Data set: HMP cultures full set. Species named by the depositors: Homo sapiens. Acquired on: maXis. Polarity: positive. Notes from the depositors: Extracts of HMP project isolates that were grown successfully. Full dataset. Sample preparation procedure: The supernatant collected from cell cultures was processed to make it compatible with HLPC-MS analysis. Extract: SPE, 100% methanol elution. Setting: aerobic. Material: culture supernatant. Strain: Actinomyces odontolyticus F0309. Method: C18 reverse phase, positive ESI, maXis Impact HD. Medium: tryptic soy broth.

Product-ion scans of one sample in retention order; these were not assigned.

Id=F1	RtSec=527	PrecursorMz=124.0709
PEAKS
83.046:109
106.012:58
106.059:220
124.071:999

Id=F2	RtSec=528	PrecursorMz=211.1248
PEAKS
98.051:203
114.075:230
121.083:126
138.111:180
153.047:112
211.123:999

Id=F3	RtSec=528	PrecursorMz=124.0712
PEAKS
83.049:103
84.026:36
95.065:57
106.061:42
108.026:59
124.072:999

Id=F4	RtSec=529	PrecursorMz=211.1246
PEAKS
86.079:150
96.074:64
124.067:86
129.036:83
154.053:150
170.176:96
172.152:70
195.100:61
211.125:999

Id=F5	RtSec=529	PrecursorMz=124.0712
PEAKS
106.059:91
107.047:48
124.072:999

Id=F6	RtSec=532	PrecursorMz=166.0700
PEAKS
78.019:64
83.050:80
120.066:999
121.044:80
121.070:38
124.071:42
131.034:131
148.066:44
149.078:66
166.072:190

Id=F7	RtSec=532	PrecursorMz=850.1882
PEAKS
91.044:132
167.042:102
208.994:217
223.042:145
225.025:292
266.977:198
268.957:134
281.027:121
284.988:450
297.058:239
299.040:816
301.040:121
355.044:415
356.047:245
357.040:109
359.012:117
371.074:999
372.072:179
373.074:153
429.060:104
430.055:181
445.091:356

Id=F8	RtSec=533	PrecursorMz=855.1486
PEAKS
119.001:118
191.883:145
200.855:126
209.012:118
210.037:126
225.021:425
263.055:142
266.012:142
267.053:185
284.986:134
298.063:161
302.999:161
359.002:165
361.011:189
371.074:342
372.076:201
373.065:232
446.090:220
446.679:118
469.122:122
520.109:150
855.144:999

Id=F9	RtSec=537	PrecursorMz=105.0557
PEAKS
77.026:24
79.041:49
103.039:105
105.056:999

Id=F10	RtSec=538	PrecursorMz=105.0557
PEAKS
79.039:182
103.035:90
105.055:999

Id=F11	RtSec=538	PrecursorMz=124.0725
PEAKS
83.047:57
84.065:75
106.060:128
124.071:999

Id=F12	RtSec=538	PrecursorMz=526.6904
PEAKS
119.972:80
132.972:85
181.068:94
185.875:94
188.889:76
189.025:71
190.888:999
208.895:214
209.889:80
254.024:94
272.083:94
298.975:147
303.805:134
324.783:80
327.169:94
343.746:201
355.971:80
408.115:54
507.476:120
523.563:147

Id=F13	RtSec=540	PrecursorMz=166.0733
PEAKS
80.934:73
120.047:95
120.069:999
121.076:125
124.053:95
124.074:327
125.068:103
131.032:151
136.953:70
139.095:70
148.069:44
161.088:110
166.075:558

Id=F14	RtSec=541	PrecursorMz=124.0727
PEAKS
105.055:33
106.059:159
124.072:999

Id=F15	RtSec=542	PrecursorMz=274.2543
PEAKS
88.057:102
107.953:94
129.086:71
148.072:86
173.036:161
190.887:82
201.014:78
230.232:90
244.161:74
260.085:74
274.255:999

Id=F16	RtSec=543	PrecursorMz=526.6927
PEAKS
143.015:63
184.867:67
186.863:93
188.892:89
190.886:999
192.885:82
204.997:71
208.894:123
222.977:116
282.812:78
300.819:71
331.165:67
356.142:67
359.134:63
409.214:60
479.242:71
497.517:63
505.157:75
509.950:82
523.469:119
523.585:63
524.442:93

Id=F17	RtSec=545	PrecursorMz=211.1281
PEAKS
120.081:113
174.077:109
184.133:116
211.128:999

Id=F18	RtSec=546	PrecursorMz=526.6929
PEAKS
80.937:62
182.857:89
184.867:80
188.888:80
190.884:999
191.885:76
192.896:192
208.900:196
301.971:107
329.795:174
342.766:178
407.277:67
462.991:89
465.207:80
479.361:85
482.995:76
485.264:80
523.563:205

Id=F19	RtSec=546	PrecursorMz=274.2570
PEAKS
145.088:140
256.246:88
272.105:64
274.254:999

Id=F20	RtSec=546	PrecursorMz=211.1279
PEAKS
86.046:85
86.082:154
121.986:51
123.077:141
124.065:90
141.113:102
154.002:98
155.143:73
156.139:90
166.109:120
170.179:111
182.082:94
183.126:81
193.059:51
204.972:68
211.127:999

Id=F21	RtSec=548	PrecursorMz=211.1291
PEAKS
86.083:172
98.048:65
119.072:54
136.111:40
153.147:44
154.050:48
164.052:50
170.171:27
185.155:44
193.177:54
211.127:999

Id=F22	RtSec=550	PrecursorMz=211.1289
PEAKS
86.084:146
98.049:41
111.100:35
114.080:44
150.013:39
154.062:63
168.068:57
172.087:35
183.120:35
183.142:118
211.128:999

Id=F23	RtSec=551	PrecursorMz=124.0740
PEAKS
83.047:41
104.046:32
106.060:59
124.076:999

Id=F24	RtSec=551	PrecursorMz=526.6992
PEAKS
80.935:79
133.068:48
144.071:64
171.085:48
187.086:109
188.882:61
190.886:999
191.886:206
192.878:54
198.029:67
201.025:67
208.883:85
285.099:61
302.897:48
304.097:48
342.188:100
352.980:64
477.996:61
492.221:61
523.559:79
524.446:58
524.516:64

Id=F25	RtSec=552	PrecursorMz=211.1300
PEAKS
86.082:159
98.049:70
114.094:43
135.105:74
138.117:46
151.067:77
169.087:36
170.180:118
177.080:43
192.128:74
193.184:46
211.130:999

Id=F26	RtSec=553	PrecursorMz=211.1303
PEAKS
79.043:82
86.087:224
97.087:79
98.046:185
105.021:84
111.071:53
123.068:50
135.106:42
138.118:58
140.039:53
140.136:63
164.047:58
164.099:84
183.136:45
194.096:95
194.152:87
195.102:45
211.128:999

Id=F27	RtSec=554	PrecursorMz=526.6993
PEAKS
96.911:48
111.099:112
190.889:999
208.869:82
208.901:78
291.978:104
323.160:63
329.985:52
355.176:60
458.291:86
479.361:48
492.062:93
523.418:71
523.538:67

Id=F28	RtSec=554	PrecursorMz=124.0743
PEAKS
83.046:23
105.056:22
106.059:22
124.075:999

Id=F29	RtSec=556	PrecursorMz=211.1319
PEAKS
86.084:105
93.057:52
98.047:146
108.033:58
114.839:45
121.092:63
137.065:88
137.087:63
153.152:54
154.054:94
164.035:47
168.068:56
187.948:43
192.122:47
211.132:999

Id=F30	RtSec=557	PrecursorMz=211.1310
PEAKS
84.028:51
86.085:118
87.087:95
123.036:44
135.101:92
137.086:59
137.973:67
138.118:159
151.132:44
211.131:999

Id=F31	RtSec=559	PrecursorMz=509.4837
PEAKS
175.006:39
176.018:53
224.004:45
226.202:81
253.251:236
254.235:999
255.237:67
271.262:358
272.260:118
281.275:181
282.266:698
283.266:238
285.122:49
299.291:360
300.300:118
310.298:114
317.000:43
342.034:47
351.296:51
408.779:43
492.481:43
509.478:440

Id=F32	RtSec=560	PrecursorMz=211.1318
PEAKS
83.038:97
86.086:146
95.074:52
99.053:61
114.078:70
135.106:58
138.118:100
147.096:55
150.047:52
154.068:64
166.112:79
185.153:52
186.085:85
211.131:999

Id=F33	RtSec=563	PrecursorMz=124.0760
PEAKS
106.061:152
124.076:999

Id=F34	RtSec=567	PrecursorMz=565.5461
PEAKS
136.063:31
178.961:43
190.052:55
231.075:46
281.282:328
282.093:47
282.266:995
283.275:179
284.274:35
290.256:32
299.295:456
301.302:43
309.312:208
310.299:999
311.299:171
311.346:52
327.328:252
328.331:66
402.043:34
484.174:38
523.396:44
565.547:463

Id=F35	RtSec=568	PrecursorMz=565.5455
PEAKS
137.036:31
281.286:165
282.267:999
282.991:32
283.270:176
284.275:37
299.292:280
300.297:61
309.317:167
310.297:834
311.302:129
311.334:39
312.306:51
327.327:236
328.321:102
547.537:35
565.542:357

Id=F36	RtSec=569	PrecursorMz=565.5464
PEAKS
281.285:275
282.267:695
283.271:317
299.293:370
300.300:42
309.315:212
310.299:999
311.304:222
312.310:46
327.328:309
328.329:67
565.546:518

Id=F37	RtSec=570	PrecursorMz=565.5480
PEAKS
281.283:285
282.268:999
283.271:177
299.296:506
300.299:73
309.314:290
310.299:855
311.304:199
327.325:557
328.330:78
565.548:886

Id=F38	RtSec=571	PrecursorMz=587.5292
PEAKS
80.939:15
90.964:14
122.085:7
133.959:8
142.930:10
158.948:10
178.111:12
189.157:11
192.049:14
195.037:8
203.072:13
257.049:7
258.926:7
306.159:8
310.306:10
358.958:9
420.872:9
520.998:8
575.886:8
576.899:20
578.880:10
587.529:999

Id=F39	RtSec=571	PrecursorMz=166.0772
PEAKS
103.042:47
107.036:39
120.071:999
121.074:125
124.078:277
125.061:52
148.075:77
166.077:256

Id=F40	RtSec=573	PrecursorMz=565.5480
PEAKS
281.285:245
282.269:925
283.271:162
299.294:501
300.295:55
309.315:231
310.299:999
311.302:203
327.325:524
328.329:116
547.535:47
565.548:900

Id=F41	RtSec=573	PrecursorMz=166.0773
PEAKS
95.075:37
120.071:999
121.072:65
123.089:56
124.078:199
126.110:33
131.033:33
132.057:43
149.051:38
149.068:43

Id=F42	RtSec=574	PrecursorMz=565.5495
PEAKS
281.285:364
282.269:999
283.272:180
299.296:577
300.298:117
309.315:316
310.300:993
311.303:193
327.326:545
328.328:97
565.549:902

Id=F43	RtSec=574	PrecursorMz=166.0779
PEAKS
93.060:75
103.042:119
107.035:48
107.075:50
120.070:999
122.075:43
124.077:397
124.098:75
125.059:39
125.082:36
126.068:50
131.038:50
132.040:50
166.078:240

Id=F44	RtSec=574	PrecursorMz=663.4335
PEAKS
152.054:57
251.037:177
308.103:69
317.835:60
326.205:57
327.068:235
328.067:93
383.129:407
384.137:72
413.264:57
439.192:620
440.187:276
495.253:558
496.247:160
551.315:539
552.331:77
607.250:57
607.370:695
608.377:369
609.372:115
661.432:141
663.428:999

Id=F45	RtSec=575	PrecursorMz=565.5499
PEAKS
281.285:302
282.269:925
283.273:163
299.295:532
300.298:117
309.315:287
310.300:914
311.305:184
327.326:505
328.329:102
565.549:999

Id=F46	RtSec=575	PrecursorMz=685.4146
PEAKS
115.954:38
122.092:38
256.818:33
282.257:20
326.269:25
348.761:25
354.797:44
363.159:31
383.115:28
429.069:33
453.232:22
455.271:16
476.839:38
479.245:19
496.246:35
546.969:49
565.549:49
601.521:60
637.975:23
649.574:29
671.851:25
685.414:999

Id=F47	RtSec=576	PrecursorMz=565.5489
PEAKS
281.286:276
282.269:999
283.273:151
299.296:535
300.299:88
309.317:289
310.301:900
311.304:145
327.327:488
328.331:117
565.551:956

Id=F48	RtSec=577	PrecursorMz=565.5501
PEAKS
281.285:165
282.270:999
283.273:182
299.295:285
300.302:30
309.317:195
310.300:972
311.303:170
327.326:247
328.326:59
565.548:659

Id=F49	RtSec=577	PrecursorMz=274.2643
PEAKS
102.079:68
157.126:98
233.010:55
254.233:85
255.236:128
256.263:111
274.268:999

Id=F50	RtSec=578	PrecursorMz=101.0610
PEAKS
88.996:109
97.997:185
101.061:999

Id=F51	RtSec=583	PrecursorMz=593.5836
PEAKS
90.969:69
140.899:37
162.991:51
210.990:31
288.849:50
300.287:73
309.317:260
309.751:33
310.302:999
311.268:80
311.297:128
312.298:55
327.329:942
328.340:141
338.332:66
339.338:31
339.411:36
355.365:35
576.530:44
590.523:39
591.379:60
593.581:820

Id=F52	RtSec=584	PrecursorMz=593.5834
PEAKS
282.273:53
309.318:165
310.302:999
311.301:90
327.329:288
328.333:49
593.590:307

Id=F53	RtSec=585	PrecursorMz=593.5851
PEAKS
82.934:50
162.987:31
309.319:372
310.303:999
311.305:185
312.301:32
327.330:433
328.331:79
338.332:48
593.586:501

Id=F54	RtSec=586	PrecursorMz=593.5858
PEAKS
309.319:216
310.304:999
311.305:190
327.324:276
328.331:60
590.621:31
593.586:366

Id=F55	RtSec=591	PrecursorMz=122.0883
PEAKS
105.061:999
106.065:69
122.087:246

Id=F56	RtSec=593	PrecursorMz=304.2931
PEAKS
91.044:194
109.067:136
135.961:66
185.124:132
188.079:89
189.027:82
212.103:82
212.238:218
213.952:66
268.053:54
302.145:78
302.300:89
304.292:999

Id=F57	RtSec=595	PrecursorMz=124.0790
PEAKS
83.051:23
100.936:8
106.068:32
124.079:999

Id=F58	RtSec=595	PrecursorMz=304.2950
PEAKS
80.933:73
91.046:601
162.988:100
204.984:56
212.203:60
212.225:133
213.235:73
248.075:103
285.301:93
302.300:332
304.295:999

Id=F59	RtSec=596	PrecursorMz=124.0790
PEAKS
80.053:32
83.053:30
106.065:77
124.079:999

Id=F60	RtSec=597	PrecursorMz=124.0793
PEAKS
83.050:36
96.061:9
105.104:5
106.063:42
124.080:999

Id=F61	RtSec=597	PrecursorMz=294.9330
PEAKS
83.075:119
90.967:999
105.065:119
107.956:119
125.119:50
158.959:867
165.012:91
165.160:110
171.073:78
181.074:119
184.884:78
190.079:73
199.107:105
225.121:82
226.062:110
226.944:374
255.275:169
261.077:155
281.709:155
292.271:68
293.219:164
293.251:55

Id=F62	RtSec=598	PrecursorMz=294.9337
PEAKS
82.934:64
90.968:999
111.108:70
137.126:64
153.156:58
158.957:466
170.086:58
178.001:64
179.169:61
182.152:58
186.221:100
187.046:58
191.067:67
192.083:64
195.075:97
204.090:85
212.025:58
224.970:76
226.950:672
230.971:64
233.129:133
236.241:115

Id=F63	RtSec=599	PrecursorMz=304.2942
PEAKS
80.940:37
91.045:480
153.082:37
162.900:58
212.237:133
213.241:72
246.216:56
290.108:49
302.300:126
304.297:999
